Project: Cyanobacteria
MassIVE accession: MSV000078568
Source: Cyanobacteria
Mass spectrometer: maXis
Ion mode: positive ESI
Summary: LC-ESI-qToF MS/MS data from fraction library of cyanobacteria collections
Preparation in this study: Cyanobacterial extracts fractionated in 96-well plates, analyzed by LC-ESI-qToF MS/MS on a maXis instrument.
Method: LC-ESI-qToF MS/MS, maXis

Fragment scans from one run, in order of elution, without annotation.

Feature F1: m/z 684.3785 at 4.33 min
116.0712:17 154.0877:18 166.0524:19 170.1182:19 224.0483:17 244.1325:16 280.1123:20 322.1151:17 638.2726:17 652.3006:100 653.2939:23 654.2988:25 680.2820:23 682.2944:53

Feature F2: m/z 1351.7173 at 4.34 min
642.3007:10 680.2917:100 681.2964:11 682.2866:36 683.2920:17 684.2719:10 685.3123:18 694.3065:82 695.3043:48 696.3066:37 697.3024:22 949.3798:10 1196.9800:11 1348.6517:10

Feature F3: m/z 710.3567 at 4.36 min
154.0844:100 180.1100:64 239.0655:64 323.1419:71 344.1433:71 438.2106:87 480.1995:69 555.2335:67 627.2642:89 662.2695:88 666.2715:82 682.3002:68 692.2858:100 693.2974:69

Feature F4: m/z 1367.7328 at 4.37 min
694.3075:100 695.3134:34 696.3032:40 697.3007:14 698.2654:4 698.3203:5

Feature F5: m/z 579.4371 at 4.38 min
199.1393:11 291.1605:100 292.1654:26 307.1920:15 308.1562:12 309.1756:66 310.1786:16 311.1613:18 327.1798:12 437.5366:15 447.7385:12 543.3668:17 561.3805:20 562.3913:20

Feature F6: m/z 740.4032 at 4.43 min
220.0994:40 288.0857:44 298.0936:39 306.1589:39 316.1988:40 347.1729:45 381.1999:48 382.0886:43 493.6699:39 552.6948:41 660.3699:64 704.3661:100 724.3558:64 738.3127:81

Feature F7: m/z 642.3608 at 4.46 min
142.0485:11 174.1124:11 184.0988:18 197.1310:10 224.0509:20 224.0940:11 234.9943:10 253.1565:10 255.0994:10 280.1129:26 298.1146:11 344.1667:10 628.2968:100 629.3028:20

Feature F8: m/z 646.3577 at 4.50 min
184.0980:9 224.0477:12 226.0542:9 244.1327:27 252.1151:10 276.1583:12 280.1103:12 596.2699:23 597.2709:17 598.2693:14 628.2985:100 629.3024:53 630.3015:32 631.3001:9

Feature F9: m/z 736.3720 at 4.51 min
157.0581:33 250.0876:50 325.1096:39 339.1530:71 363.1845:39 381.1961:38 466.8865:45 636.4919:37 690.3666:34 696.3117:44 704.3666:100 705.3574:42 712.3030:39 718.4062:35

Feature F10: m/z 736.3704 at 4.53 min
161.0687:60 277.1201:67 321.8680:63 371.1476:59 381.2008:100 417.1257:60 493.1736:60 533.2670:59 566.2565:98 604.9225:59 690.2849:60 704.3831:81 705.3721:71 734.3054:71

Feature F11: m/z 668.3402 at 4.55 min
230.1538:12 236.0848:10 266.1299:11 292.1111:37 310.1217:9 345.2170:16 542.3192:9 583.2391:17 585.2419:18 622.2905:49 623.2894:16 642.3095:10 654.3150:100 655.3162:13

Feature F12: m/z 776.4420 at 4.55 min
128.0751:50 276.1469:50 307.1455:50 321.1405:77 338.1623:53 339.1556:72 530.2906:67 720.3293:54 740.4083:100 741.2335:52 741.4095:86 757.3391:51 758.3724:56 774.4128:93
